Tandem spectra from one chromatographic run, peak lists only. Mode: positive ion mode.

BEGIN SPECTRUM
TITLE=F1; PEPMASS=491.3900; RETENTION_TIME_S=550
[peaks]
  491.3914 | 1.00
  489.4514 | 0.13
  489.3937 | 0.17
  489.3387 | 0.15
  488.3615 | 0.13
  435.3606 | 0.10
  386.3856 | 0.12
  308.0523 | 0.10
  267.1780 | 0.21
  266.1505 | 0.10
  238.1344 | 0.11
  199.1148 | 0.11
  116.9953 | 0.09
  98.9837 | 0.29
END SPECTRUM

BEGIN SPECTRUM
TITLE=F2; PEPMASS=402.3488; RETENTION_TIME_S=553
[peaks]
  402.3475 | 1.00
  400.3470 | 0.10
  400.3138 | 0.05
  233.1941 | 0.03
  191.1054 | 0.06
  177.0888 | 0.15
  150.0662 | 0.05
  138.0688 | 0.05
  137.0594 | 0.34
  136.0521 | 0.08
  135.0820 | 0.05
  123.0428 | 0.04
  107.0438 | 0.03
  97.1018 | 0.03
END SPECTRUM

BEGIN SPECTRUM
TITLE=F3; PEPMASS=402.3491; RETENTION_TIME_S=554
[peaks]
  402.3488 | 1.00
  400.3593 | 0.05
  373.0828 | 0.02
  304.9721 | 0.02
  251.1514 | 0.02
  199.0715 | 0.02
  199.0523 | 0.02
  177.0927 | 0.07
  172.1213 | 0.02
  149.0561 | 0.02
  138.0656 | 0.10
  137.0591 | 0.11
  136.0543 | 0.05
  109.1019 | 0.02
END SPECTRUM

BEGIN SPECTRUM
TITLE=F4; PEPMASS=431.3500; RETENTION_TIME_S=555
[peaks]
  431.3539 | 0.52
  429.3697 | 0.26
  429.3008 | 0.11
  414.3554 | 0.07
  221.1150 | 0.06
  193.0719 | 0.06
  179.0708 | 0.06
  175.0768 | 0.06
  167.0710 | 0.19
  165.0916 | 0.25
  165.0569 | 0.07
  151.0739 | 0.15
  116.9931 | 0.07
  98.9840 | 1.00
END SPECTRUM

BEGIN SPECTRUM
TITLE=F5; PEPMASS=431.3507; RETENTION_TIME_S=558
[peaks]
  431.3542 | 0.91
  429.3713 | 1.00
  429.2816 | 0.09
  221.1154 | 0.07
  219.1346 | 0.08
  205.1213 | 0.07
  193.0859 | 0.09
  167.0703 | 0.26
  166.0936 | 0.08
  165.0906 | 0.24
  165.0546 | 0.06
  151.0764 | 0.10
  116.9941 | 0.12
  98.9839 | 0.95
END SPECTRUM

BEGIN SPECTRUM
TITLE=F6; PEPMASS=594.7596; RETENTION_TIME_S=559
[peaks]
  327.3308 | 0.13
  311.3004 | 0.16
  310.3141 | 0.15
  279.2310 | 0.15
  233.1748 | 0.41
  204.1522 | 0.11
  193.1379 | 0.13
  186.1239 | 0.44
  175.1326 | 0.25
  117.0905 | 1.00
  115.0750 | 0.28
  99.0785 | 0.23
  87.0428 | 0.17
  81.0312 | 0.16
END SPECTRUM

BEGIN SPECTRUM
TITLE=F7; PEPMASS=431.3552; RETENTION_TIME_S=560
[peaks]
  431.3521 | 0.77
  429.3696 | 0.46
  233.1534 | 0.08
  219.1400 | 0.09
  205.1252 | 0.20
  177.0900 | 0.13
  167.0710 | 0.27
  165.0899 | 0.52
  165.0580 | 0.17
  163.1114 | 0.14
  151.0784 | 0.14
  116.9943 | 0.16
  109.0997 | 0.08
  98.9838 | 1.00
END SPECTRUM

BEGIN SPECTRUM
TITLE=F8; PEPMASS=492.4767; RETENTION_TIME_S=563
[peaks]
  492.4816 | 1.00
  474.4747 | 0.18
  463.4673 | 0.15
  453.3311 | 0.35
  435.3623 | 0.15
  347.1723 | 0.10
  282.2816 | 0.23
  267.1703 | 0.09
  265.2721 | 0.09
  264.2683 | 0.54
  236.2359 | 0.62
  224.2339 | 0.10
  157.1249 | 0.10
  98.9831 | 0.29
END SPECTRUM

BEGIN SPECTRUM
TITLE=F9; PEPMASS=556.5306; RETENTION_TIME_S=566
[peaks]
  556.5333 | 1.00
  554.5132 | 0.30
  554.4274 | 0.12
  539.5261 | 0.12
  538.5229 | 0.48
  536.4971 | 0.23
  520.5033 | 0.15
  284.2952 | 0.33
  270.2809 | 0.21
  266.2834 | 0.12
  252.2766 | 0.10
  227.1931 | 0.08
  124.0860 | 0.11
  87.0427 | 0.14
END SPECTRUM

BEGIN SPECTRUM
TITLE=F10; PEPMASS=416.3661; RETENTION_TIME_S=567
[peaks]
  416.3647 | 0.98
  414.3724 | 0.30
  205.1207 | 0.10
  191.1062 | 0.15
  177.0902 | 0.06
  152.0826 | 0.14
  151.0751 | 1.00
  150.0681 | 0.12
  147.1182 | 0.04
END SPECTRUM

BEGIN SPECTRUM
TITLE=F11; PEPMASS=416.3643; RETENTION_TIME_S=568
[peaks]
  416.3635 | 1.00
  414.3657 | 0.04
  205.1201 | 0.05
  191.1068 | 0.20
  177.0901 | 0.11
  152.0800 | 0.10
  151.0751 | 0.91
  150.0667 | 0.15
END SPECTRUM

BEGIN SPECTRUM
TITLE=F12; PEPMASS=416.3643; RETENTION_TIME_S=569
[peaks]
  416.3646 | 1.00
  205.1219 | 0.06
  191.1066 | 0.22
  177.0907 | 0.11
  152.0810 | 0.13
  151.0748 | 0.91
  150.0668 | 0.17
  123.0795 | 0.07
END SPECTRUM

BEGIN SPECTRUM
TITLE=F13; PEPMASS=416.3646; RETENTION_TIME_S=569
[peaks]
  416.3656 | 1.00
  205.1217 | 0.06
  191.1067 | 0.15
  177.0901 | 0.08
  152.0793 | 0.08
  151.0748 | 0.65
  150.0672 | 0.09
  123.0796 | 0.03
END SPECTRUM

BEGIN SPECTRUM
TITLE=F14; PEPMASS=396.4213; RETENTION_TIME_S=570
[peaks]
  396.4222 | 1.00
  363.3177 | 0.02
  279.2334 | 0.02
  271.3333 | 0.02
  206.9134 | 0.02
  172.1668 | 0.03
  159.9659 | 0.02
  144.1360 | 0.03
  125.1304 | 0.02
  125.0443 | 0.02
  110.0704 | 0.02
  101.0970 | 0.03
  97.0637 | 0.02
  95.0835 | 0.02
END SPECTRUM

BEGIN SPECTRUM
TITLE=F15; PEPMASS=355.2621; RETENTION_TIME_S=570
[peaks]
  355.2650 | 1.00
  338.3469 | 0.14
  247.1712 | 0.08
  230.1600 | 0.09
  223.1505 | 0.10
  219.1743 | 0.08
  199.1361 | 0.12
  197.1317 | 0.08
  187.1143 | 0.07
  185.1339 | 0.06
  169.0974 | 0.09
  162.1360 | 0.09
  131.0855 | 0.15
  123.1026 | 0.08
END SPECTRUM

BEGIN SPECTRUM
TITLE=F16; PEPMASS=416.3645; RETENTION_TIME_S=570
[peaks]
  416.3642 | 1.00
  414.3783 | 0.03
  205.1209 | 0.04
  191.1065 | 0.12
  177.0918 | 0.07
  152.0807 | 0.09
  151.0750 | 0.56
  150.0672 | 0.09
END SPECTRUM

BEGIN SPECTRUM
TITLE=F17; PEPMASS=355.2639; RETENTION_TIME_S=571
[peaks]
  355.2650 | 1.00
  353.2454 | 0.09
  348.8885 | 0.10
  259.1748 | 0.15
  245.1546 | 0.11
  231.1982 | 0.10
  228.1935 | 0.08
  227.1890 | 0.09
  201.1643 | 0.10
  169.0993 | 0.10
  161.1323 | 0.13
  160.1222 | 0.08
  147.1226 | 0.11
  119.0859 | 0.10
END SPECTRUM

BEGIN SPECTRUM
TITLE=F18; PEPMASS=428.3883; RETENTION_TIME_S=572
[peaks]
  428.3922 | 0.73
  386.3546 | 0.14
  385.3503 | 0.46
  219.1397 | 0.17
  205.1248 | 0.23
  201.1245 | 0.14
  191.1046 | 0.17
  187.1100 | 0.16
  179.1016 | 0.14
  167.0725 | 0.20
  165.0903 | 1.00
  163.1080 | 0.13
  161.1346 | 0.17
  149.0963 | 0.22
END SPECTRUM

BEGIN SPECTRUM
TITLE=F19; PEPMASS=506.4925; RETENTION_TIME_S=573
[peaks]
  506.4981 | 0.83
  504.5071 | 0.09
  504.2912 | 0.30
  503.2865 | 0.59
  488.4907 | 0.14
  488.4264 | 0.10
  465.3838 | 0.10
  459.3116 | 0.11
  282.2743 | 0.10
  265.2731 | 0.17
  264.2683 | 1.00
  252.2669 | 0.11
  228.2009 | 0.09
  136.1224 | 0.08
END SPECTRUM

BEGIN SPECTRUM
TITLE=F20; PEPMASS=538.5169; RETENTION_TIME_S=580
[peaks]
  536.8734 | 0.11
  536.1231 | 0.11
  520.5093 | 0.49
  518.4894 | 0.24
  503.5092 | 0.14
  480.4744 | 0.11
  328.3108 | 0.12
  299.3029 | 0.37
  284.3021 | 0.14
  283.2775 | 0.27
  282.2820 | 1.00
  281.2961 | 0.21
  262.2554 | 0.29
  87.0439 | 0.14
END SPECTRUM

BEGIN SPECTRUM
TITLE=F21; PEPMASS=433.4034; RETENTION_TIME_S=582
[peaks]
  433.4029 | 0.13
  116.9944 | 0.10
  98.9833 | 1.00
END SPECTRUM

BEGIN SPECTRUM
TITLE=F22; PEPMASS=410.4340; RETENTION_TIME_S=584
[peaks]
  410.4337 | 1.00
  391.1792 | 0.07
  313.2503 | 0.09
  238.0470 | 0.08
  211.1509 | 0.07
  177.1688 | 0.08
  161.0964 | 0.12
  149.1380 | 0.18
  147.1221 | 0.11
  135.1198 | 0.10
  130.0874 | 0.08
  97.0638 | 0.07
  84.0848 | 0.07
  83.0857 | 0.26
END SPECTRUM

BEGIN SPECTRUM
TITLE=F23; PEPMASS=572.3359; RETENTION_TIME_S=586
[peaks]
  570.5479 | 1.00
  570.4983 | 0.06
  570.3109 | 0.06
  569.3292 | 0.06
  553.5429 | 0.12
  553.5095 | 0.12
  552.5424 | 0.30
  534.5255 | 0.13
  326.3085 | 0.07
  284.2919 | 0.30
  266.2821 | 0.09
  254.2775 | 0.06
  206.1792 | 0.06
  165.0891 | 0.06
END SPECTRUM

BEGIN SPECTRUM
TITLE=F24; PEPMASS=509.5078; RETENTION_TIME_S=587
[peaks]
  509.5026 | 0.75
  507.3250 | 0.08
  310.3030 | 0.11
  299.3041 | 0.05
  283.2839 | 0.06
  282.2817 | 1.00
  281.3051 | 0.11
  255.2483 | 0.10
  254.2487 | 0.81
  253.2637 | 0.19
  157.0946 | 0.05
  133.0849 | 0.11
  111.1129 | 0.07
  99.0796 | 0.05
END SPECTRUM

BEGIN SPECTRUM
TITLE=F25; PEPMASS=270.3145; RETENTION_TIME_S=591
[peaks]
  270.3168 | 1.00
  255.0492 | 0.07
  229.1072 | 0.06
  227.2569 | 0.10
  208.2186 | 0.08
  185.1360 | 0.07
  123.1129 | 0.07
  91.0563 | 0.08
END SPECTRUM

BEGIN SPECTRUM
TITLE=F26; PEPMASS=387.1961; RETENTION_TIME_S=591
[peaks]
  387.2001 | 1.00
  385.2486 | 0.17
  342.1890 | 0.12
  341.1919 | 0.06
  332.1075 | 0.04
  327.2642 | 0.10
  273.2454 | 0.07
  231.1669 | 0.12
  149.0252 | 0.08
  121.1009 | 0.07
END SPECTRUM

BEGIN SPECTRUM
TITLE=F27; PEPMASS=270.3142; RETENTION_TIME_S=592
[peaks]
  270.3124 | 1.00
  234.2303 | 0.04
  226.1305 | 0.04
  167.0858 | 0.05
  85.1004 | 0.06
  84.0921 | 0.08
END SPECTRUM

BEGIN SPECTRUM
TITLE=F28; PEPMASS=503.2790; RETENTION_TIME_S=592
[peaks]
  503.2805 | 1.00
  501.3488 | 0.12
  501.2981 | 0.04
  500.3627 | 0.05
  457.2704 | 0.09
  411.2791 | 0.06
  395.3823 | 0.06
  386.1832 | 0.04
  385.2586 | 0.06
  319.1312 | 0.05
  311.2845 | 0.04
  203.1813 | 0.06
  175.1372 | 0.07
  117.0888 | 0.05
END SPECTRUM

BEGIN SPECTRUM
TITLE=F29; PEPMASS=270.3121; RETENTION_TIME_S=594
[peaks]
  200.1186 | 0.77
  174.1298 | 0.82
  137.1337 | 0.59
  123.1154 | 0.67
  85.1032 | 0.69
  84.0868 | 1.00
END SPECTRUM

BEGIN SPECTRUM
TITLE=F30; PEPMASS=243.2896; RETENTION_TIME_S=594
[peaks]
  224.2038 | 0.28
  85.1010 | 1.00
END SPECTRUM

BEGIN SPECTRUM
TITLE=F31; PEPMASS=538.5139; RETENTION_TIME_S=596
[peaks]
  536.5844 | 0.08
  536.4393 | 0.13
  521.5136 | 0.18
  520.5068 | 0.61
  503.4986 | 0.05
  502.5010 | 0.10
  403.3348 | 0.04
  283.2834 | 0.10
  282.2783 | 0.17
  265.2714 | 0.27
  264.2696 | 1.00
  252.2689 | 0.08
  236.2362 | 0.05
  211.1507 | 0.05
END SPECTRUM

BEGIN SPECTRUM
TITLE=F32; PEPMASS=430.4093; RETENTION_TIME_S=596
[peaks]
  428.3097 | 1.00
  427.9935 | 0.62
  412.3948 | 0.90
  261.1786 | 0.62
  205.1326 | 0.62
  195.1031 | 0.74
  187.1618 | 0.79
  165.0838 | 0.66
  161.1324 | 0.67
  147.1167 | 0.66
  145.1021 | 0.64
  137.1313 | 0.67
  133.0998 | 0.57
  111.1158 | 0.59
END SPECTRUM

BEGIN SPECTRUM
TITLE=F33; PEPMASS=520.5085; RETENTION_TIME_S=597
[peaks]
  520.5112 | 0.57
  518.3303 | 0.16
  518.2606 | 0.08
  517.3388 | 0.19
  502.4991 | 0.08
  490.5031 | 0.11
  479.3178 | 0.07
  473.2632 | 0.10
  333.7170 | 0.09
  309.2885 | 0.07
  282.2768 | 0.15
  265.2726 | 0.19
  264.2672 | 1.00
  236.2374 | 0.07
END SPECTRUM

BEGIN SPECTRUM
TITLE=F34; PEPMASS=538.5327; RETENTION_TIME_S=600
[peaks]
  536.4345 | 0.11
  521.5109 | 0.20
  520.5121 | 0.60
  502.4983 | 0.09
  444.3675 | 0.05
  283.2854 | 0.05
  282.2788 | 0.24
  281.2888 | 0.06
  265.2709 | 0.18
  264.2679 | 1.00
  252.2651 | 0.12
  147.1122 | 0.05
  121.1002 | 0.05
  119.0874 | 0.05
END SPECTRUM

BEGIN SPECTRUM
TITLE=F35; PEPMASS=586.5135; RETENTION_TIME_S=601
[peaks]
  586.5135 | 1.00
  584.5634 | 0.46
  584.3972 | 0.17
  583.3483 | 0.09
  583.2592 | 0.10
  567.5613 | 0.12
  566.5529 | 0.25
  558.0434 | 0.20
  524.5027 | 0.10
  524.3262 | 0.08
  298.3103 | 0.20
  280.2970 | 0.10
  268.2977 | 0.09
  254.2833 | 0.09
END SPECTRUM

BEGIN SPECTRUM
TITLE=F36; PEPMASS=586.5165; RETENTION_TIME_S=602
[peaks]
  586.5150 | 1.00
  584.5597 | 0.62
  584.5059 | 0.12
  584.4036 | 0.11
  583.3019 | 0.12
  583.2640 | 0.13
  568.4719 | 0.16
  566.5419 | 0.30
  558.0128 | 0.23
  431.2310 | 0.10
  420.0478 | 0.15
  298.1836 | 0.12
  281.3012 | 0.12
  280.2992 | 0.12
END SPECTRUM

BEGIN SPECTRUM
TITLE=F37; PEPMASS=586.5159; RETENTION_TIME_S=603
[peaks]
  586.5202 | 1.00
  584.9131 | 0.05
  584.5717 | 0.10
  584.5378 | 0.12
  584.3738 | 0.05
  583.9025 | 0.06
  583.4761 | 0.07
  583.3894 | 0.07
  566.5477 | 0.08
  557.9921 | 0.06
  548.5494 | 0.06
  503.0545 | 0.05
  164.1481 | 0.05
  134.0891 | 0.05
END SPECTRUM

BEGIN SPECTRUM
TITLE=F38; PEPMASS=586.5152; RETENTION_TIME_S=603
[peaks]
  586.5191 | 1.00
  584.5542 | 0.15
  584.4130 | 0.07
  583.3577 | 0.04
  567.5612 | 0.08
  566.5773 | 0.04
  527.4077 | 0.06
  429.3112 | 0.05
  316.2079 | 0.04
  307.2718 | 0.04
  305.2496 | 0.04
  298.3051 | 0.06
  286.9795 | 0.04
  264.2697 | 0.16
END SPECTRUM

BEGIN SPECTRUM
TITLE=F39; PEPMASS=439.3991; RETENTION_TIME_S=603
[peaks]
  437.2404 | 1.00
  437.1922 | 0.55
  319.1863 | 0.12
  305.1386 | 0.17
  289.1974 | 0.14
  268.1754 | 0.21
  239.1549 | 0.13
  233.2124 | 0.12
  178.1574 | 0.18
  165.1689 | 0.23
  145.0692 | 0.19
  100.9854 | 0.27
  98.9864 | 0.65
  87.0437 | 0.35
END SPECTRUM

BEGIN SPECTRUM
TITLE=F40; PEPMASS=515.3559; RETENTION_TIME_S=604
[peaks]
  515.3528 | 1.00
  512.4829 | 0.05
  512.4381 | 0.09
  512.3809 | 0.05
  503.0988 | 0.04
  497.4078 | 0.04
  477.1801 | 0.05
  470.4179 | 0.04
  369.3611 | 0.07
  283.2603 | 0.11
  268.1810 | 0.05
  250.2512 | 0.04
  167.0710 | 0.04
  84.0424 | 0.04
END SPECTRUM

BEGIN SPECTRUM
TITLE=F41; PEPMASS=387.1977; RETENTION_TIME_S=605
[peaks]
  387.1995 | 1.00
  385.2489 | 0.14
  371.3687 | 0.03
  371.2262 | 0.04
  342.2005 | 0.03
  341.2095 | 0.08
  339.3360 | 0.05
  170.1080 | 0.03
  149.1340 | 0.04
  146.0556 | 0.05
  145.0599 | 0.06
  133.0845 | 0.03
END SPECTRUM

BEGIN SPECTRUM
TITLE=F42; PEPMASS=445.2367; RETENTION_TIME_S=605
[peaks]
  445.2406 | 1.00
  443.3362 | 0.15
  443.3026 | 0.22
  443.2227 | 0.05
  411.2841 | 0.07
  399.2387 | 0.05
  310.1355 | 0.05
  243.3056 | 0.07
  225.0427 | 0.05
  219.1057 | 0.04
  217.1564 | 0.07
  208.9112 | 0.06
  187.0313 | 0.06
  168.0643 | 0.05
END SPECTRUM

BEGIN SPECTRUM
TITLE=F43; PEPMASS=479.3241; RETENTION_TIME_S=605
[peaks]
  479.3235 | 1.00
  435.3092 | 0.08
  404.2794 | 0.08
  395.2767 | 0.08
  345.3221 | 0.08
  315.9719 | 0.09
  267.1703 | 0.07
  199.2104 | 0.10
  181.8816 | 0.10
  124.9357 | 0.08
  116.9958 | 0.08
  98.9813 | 0.41
  87.0448 | 0.10
  85.0287 | 0.12
END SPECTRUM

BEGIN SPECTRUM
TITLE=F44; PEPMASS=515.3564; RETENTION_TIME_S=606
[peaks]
  515.3547 | 1.00
  513.3992 | 0.06
  513.3309 | 0.08
  513.2368 | 0.06
  512.4254 | 0.09
  512.3575 | 0.04
  496.4203 | 0.04
  431.2552 | 0.05
  364.8406 | 0.06
  284.2632 | 0.05
  231.9745 | 0.05
  185.1888 | 0.04
  125.0584 | 0.06
  109.1014 | 0.05
END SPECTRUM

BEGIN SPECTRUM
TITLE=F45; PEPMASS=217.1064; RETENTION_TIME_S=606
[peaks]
  217.1045 | 1.00
  176.0986 | 0.05
  152.1058 | 0.12
  141.0460 | 0.08
END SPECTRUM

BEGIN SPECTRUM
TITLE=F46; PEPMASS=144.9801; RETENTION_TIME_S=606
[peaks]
  144.9811 | 0.31
  131.9612 | 0.19
  121.9652 | 1.00
  103.9502 | 0.04
END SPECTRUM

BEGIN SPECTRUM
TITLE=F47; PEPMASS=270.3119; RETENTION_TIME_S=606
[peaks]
  270.3146 | 1.00
  148.0865 | 0.05
  85.0992 | 0.04
END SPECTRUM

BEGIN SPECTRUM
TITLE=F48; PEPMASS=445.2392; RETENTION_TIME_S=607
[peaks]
  445.2378 | 1.00
  443.3262 | 0.32
  443.2943 | 0.34
  443.2227 | 0.09
  442.3886 | 0.05
  430.1056 | 0.06
  410.3610 | 0.07
  400.4053 | 0.05
  399.2246 | 0.10
  273.9829 | 0.05
  269.1806 | 0.07
  228.0930 | 0.07
  165.0857 | 0.07
  159.0175 | 0.05
END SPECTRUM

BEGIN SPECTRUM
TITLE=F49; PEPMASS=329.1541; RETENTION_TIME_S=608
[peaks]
  329.1560 | 1.00
  327.3808 | 0.10
  327.1541 | 0.10
  283.1434 | 0.06
  271.1114 | 0.07
  267.1151 | 0.08
  244.0298 | 0.07
  187.2198 | 0.10
  128.1047 | 0.09
  95.0477 | 0.10
END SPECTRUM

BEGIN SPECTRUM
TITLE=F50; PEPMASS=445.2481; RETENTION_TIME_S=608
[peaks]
  443.3345 | 0.76
  443.2969 | 1.00
  442.2211 | 0.18
  403.0159 | 0.18
  377.0067 | 0.14
  369.2419 | 0.25
  364.0891 | 0.19
  360.2871 | 0.15
  353.2373 | 0.16
  341.1972 | 0.25
  281.1032 | 0.14
  243.1125 | 0.27
  216.0310 | 0.17
  133.0877 | 0.20
END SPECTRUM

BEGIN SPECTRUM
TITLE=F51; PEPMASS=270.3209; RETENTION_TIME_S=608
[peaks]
  225.1049 | 0.77
  189.1089 | 0.90
  156.9984 | 0.77
  82.9445 | 1.00
END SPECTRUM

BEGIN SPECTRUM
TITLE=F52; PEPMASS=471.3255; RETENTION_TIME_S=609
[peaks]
  471.3295 | 1.00
  469.8089 | 0.05
  469.3108 | 0.06
  468.4388 | 0.04
  468.3470 | 0.04
  451.8304 | 0.05
  435.3422 | 0.07
  387.1714 | 0.05
  353.1320 | 0.06
  333.9652 | 0.06
  259.0965 | 0.03
  195.0806 | 0.05
  85.0283 | 0.06
END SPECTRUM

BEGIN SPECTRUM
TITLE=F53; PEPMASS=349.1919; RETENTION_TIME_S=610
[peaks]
  347.3416 | 0.47
  347.1955 | 0.34
  347.1343 | 1.00
  253.1427 | 0.30
END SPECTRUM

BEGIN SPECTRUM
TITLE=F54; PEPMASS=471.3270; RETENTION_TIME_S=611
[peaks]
  471.3277 | 1.00
  469.3201 | 0.13
  468.3549 | 0.06
  458.4813 | 0.06
  431.4121 | 0.07
  430.4078 | 0.07
  379.3042 | 0.06
  223.0827 | 0.06
  214.9856 | 0.06
  202.2191 | 0.06
  175.1073 | 0.05
  155.1691 | 0.08
  97.0974 | 0.07
  83.0509 | 0.06
END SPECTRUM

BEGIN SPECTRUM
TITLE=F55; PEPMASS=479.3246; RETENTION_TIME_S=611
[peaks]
  479.3229 | 1.00
  421.2529 | 0.06
  393.1571 | 0.06
  377.2750 | 0.06
  311.1435 | 0.07
  305.2750 | 0.06
  278.9827 | 0.05
  267.1758 | 0.12
  215.1769 | 0.05
  207.0566 | 0.07
  159.1288 | 0.05
  124.9357 | 0.06
  98.9841 | 0.16
  85.0991 | 0.05
END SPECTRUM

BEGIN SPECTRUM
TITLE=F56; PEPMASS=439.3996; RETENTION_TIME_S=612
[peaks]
  439.4051 | 1.00
  437.4455 | 0.07
  437.3871 | 0.09
  437.2659 | 0.22
  437.2316 | 0.38
  436.4467 | 0.09
  399.0002 | 0.09
  377.0456 | 0.07
  270.3209 | 0.10
  169.0899 | 0.06
  159.1151 | 0.08
  98.9835 | 0.46
  87.0417 | 0.31
  85.0258 | 0.09
END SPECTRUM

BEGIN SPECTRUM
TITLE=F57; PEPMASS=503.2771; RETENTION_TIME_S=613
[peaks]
  503.2806 | 1.00
  501.3856 | 0.04
  501.3240 | 0.07
  500.3933 | 0.04
  500.3569 | 0.04
  478.7968 | 0.04
  457.7908 | 0.06
  457.2784 | 0.11
  446.3390 | 0.04
  418.9846 | 0.05
  353.2305 | 0.04
  299.1426 | 0.04
  163.0785 | 0.04
  121.0667 | 0.04
END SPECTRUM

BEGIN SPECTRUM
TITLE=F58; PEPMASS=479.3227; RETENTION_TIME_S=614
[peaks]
  479.3257 | 1.00
  477.2938 | 0.08
  475.0267 | 0.08
  436.3604 | 0.07
  357.2614 | 0.08
  317.1768 | 0.09
  312.1348 | 0.08
  311.1411 | 0.14
  267.1655 | 0.14
  226.2550 | 0.07
  151.0972 | 0.08
  124.9337 | 0.08
  98.9829 | 0.41
  87.0446 | 0.07
END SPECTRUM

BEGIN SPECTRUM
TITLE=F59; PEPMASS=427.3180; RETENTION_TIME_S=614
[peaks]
  425.2760 | 0.63
  425.1736 | 0.63
  417.7341 | 0.80
  416.1970 | 0.63
  402.9922 | 0.60
  382.3065 | 0.93
  379.2482 | 0.87
  303.1389 | 0.67
  302.2017 | 0.60
  295.1227 | 0.63
  221.1126 | 1.00
  206.0958 | 0.63
  173.0937 | 0.63
  163.1124 | 0.97
END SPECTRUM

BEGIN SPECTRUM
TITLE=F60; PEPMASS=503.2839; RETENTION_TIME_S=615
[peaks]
  503.2868 | 1.00
  501.3989 | 0.06
  501.3407 | 0.20
  500.9748 | 0.05
  500.2842 | 0.05
  484.3713 | 0.05
  458.2956 | 0.07
  457.2686 | 0.08
  399.2386 | 0.08
  369.2905 | 0.04
  362.6602 | 0.04
  281.2704 | 0.04
  188.9006 | 0.05
  157.0784 | 0.08
END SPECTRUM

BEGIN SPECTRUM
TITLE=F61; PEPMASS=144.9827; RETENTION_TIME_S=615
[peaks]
  144.9806 | 0.24
  131.9616 | 0.19
  121.9653 | 1.00
END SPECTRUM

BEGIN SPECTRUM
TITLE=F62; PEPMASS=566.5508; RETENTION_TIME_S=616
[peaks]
  566.5542 | 1.00
  564.3702 | 0.09
  563.3253 | 0.07
  549.5413 | 0.31
  548.5387 | 0.78
  546.5231 | 0.19
  310.3105 | 0.12
  302.3028 | 0.08
  284.2986 | 0.13
  282.2783 | 0.21
  266.2855 | 0.20
  265.2580 | 0.08
  264.2684 | 0.13
  111.1191 | 0.07
END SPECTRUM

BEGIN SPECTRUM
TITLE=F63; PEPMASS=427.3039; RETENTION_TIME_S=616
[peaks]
  427.3031 | 1.00
  425.3141 | 0.07
  425.2782 | 0.04
  424.4983 | 0.06
  352.0083 | 0.06
  342.3280 | 0.08
  327.1186 | 0.07
  213.0710 | 0.05
  208.8882 | 0.04
  185.1303 | 0.05
  165.0914 | 0.05
  161.1396 | 0.07
  90.9748 | 0.05
  83.0850 | 0.04
END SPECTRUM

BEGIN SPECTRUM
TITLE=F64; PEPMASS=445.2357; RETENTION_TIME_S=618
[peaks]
  445.2422 | 1.00
  443.3240 | 0.10
  443.2922 | 0.11
  442.4391 | 0.03
  422.8146 | 0.03
  399.2365 | 0.11
  341.1729 | 0.04
  334.3549 | 0.02
  295.1976 | 0.03
  245.1625 | 0.03
  187.0363 | 0.03
  173.0182 | 0.04
  139.0757 | 0.05
  137.0634 | 0.03
END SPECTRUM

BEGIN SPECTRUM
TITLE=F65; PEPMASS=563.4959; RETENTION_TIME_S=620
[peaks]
  561.4020 | 0.09
  561.3223 | 1.00
  560.3881 | 0.13
  548.5377 | 0.45
  516.3365 | 0.08
  515.3171 | 0.10
  310.3095 | 0.23
  309.3214 | 0.07
  284.2964 | 0.10
  282.2739 | 0.07
  263.2326 | 0.16
  245.2291 | 0.07
  240.2740 | 0.08
  97.0998 | 0.13
END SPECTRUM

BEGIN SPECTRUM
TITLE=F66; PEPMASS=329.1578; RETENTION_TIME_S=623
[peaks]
  329.1582 | 1.00
  327.3746 | 0.10
  327.2119 | 0.07
  327.1370 | 0.06
  325.9772 | 0.08
  295.1819 | 0.09
  240.2717 | 0.12
  201.1228 | 0.08
  90.9764 | 0.09
END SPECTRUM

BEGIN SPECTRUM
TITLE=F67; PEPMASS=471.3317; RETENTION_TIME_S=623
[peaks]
  471.3285 | 1.00
  469.3885 | 0.03
  469.3322 | 0.06
  468.9900 | 0.04
  468.4098 | 0.03
  468.3544 | 0.11
  433.2322 | 0.03
  432.9999 | 0.04
  381.2656 | 0.06
  275.1115 | 0.05
  259.1769 | 0.04
END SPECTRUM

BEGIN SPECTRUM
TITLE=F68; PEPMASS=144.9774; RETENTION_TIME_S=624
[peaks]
  131.9578 | 0.11
  121.9657 | 1.00
END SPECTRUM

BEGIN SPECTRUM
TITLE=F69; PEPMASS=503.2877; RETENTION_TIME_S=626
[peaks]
  503.2840 | 1.00
  501.3965 | 0.09
  501.3727 | 0.08
  501.3280 | 0.23
  500.4381 | 0.08
  500.3931 | 0.12
  494.3317 | 0.03
  486.3390 | 0.06
  458.2805 | 0.08
  457.2805 | 0.15
  399.2153 | 0.07
  386.3137 | 0.04
  225.1093 | 0.04
  131.8962 | 0.05
END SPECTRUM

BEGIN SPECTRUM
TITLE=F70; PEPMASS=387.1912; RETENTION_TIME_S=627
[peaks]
  385.2922 | 0.16
  385.2550 | 1.00
  352.7250 | 0.19
  341.1914 | 0.36
  317.1965 | 0.12
  283.1830 | 0.10
  259.0501 | 0.16
  249.1488 | 0.10
  147.0654 | 0.12
  93.0658 | 0.13
END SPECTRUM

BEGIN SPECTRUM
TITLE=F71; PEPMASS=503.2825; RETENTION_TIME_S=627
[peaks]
  503.2817 | 1.00
  501.3357 | 0.12
  501.2433 | 0.04
  470.1039 | 0.02
  457.3024 | 0.02
  457.2606 | 0.03
  443.2381 | 0.03
  437.1862 | 0.06
  424.3946 | 0.06
  400.2402 | 0.02
  298.9694 | 0.03
  233.8095 | 0.03
  133.1032 | 0.03
  118.0942 | 0.03
END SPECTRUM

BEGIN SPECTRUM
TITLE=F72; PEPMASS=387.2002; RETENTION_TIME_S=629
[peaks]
  387.1982 | 1.00
  385.3982 | 0.05
  385.2923 | 0.10
  385.2544 | 0.24
  341.1834 | 0.05
  339.3636 | 0.07
  323.3604 | 0.07
  318.1370 | 0.06
  296.1872 | 0.07
  285.1613 | 0.04
  283.1516 | 0.04
  243.1231 | 0.05
  219.0611 | 0.04
  219.0101 | 0.05
END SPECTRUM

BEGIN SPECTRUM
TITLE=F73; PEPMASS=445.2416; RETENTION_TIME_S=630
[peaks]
  445.2394 | 1.00
  443.2975 | 0.23
  443.2586 | 0.05
  401.0811 | 0.04
  399.2380 | 0.06
  387.2045 | 0.03
  239.2020 | 0.04
END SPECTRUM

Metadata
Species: Homo sapiens
Instrument: maXis impact HD
Study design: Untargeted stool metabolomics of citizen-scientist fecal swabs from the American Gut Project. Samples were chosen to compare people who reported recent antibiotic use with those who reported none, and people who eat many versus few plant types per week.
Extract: 90% ethanol-water
Method: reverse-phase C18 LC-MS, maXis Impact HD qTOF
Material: stool (fecal swab)
Study: American Gut Phase 1 - Metabolomics
Keywords: human, stool, fecal, metabolome
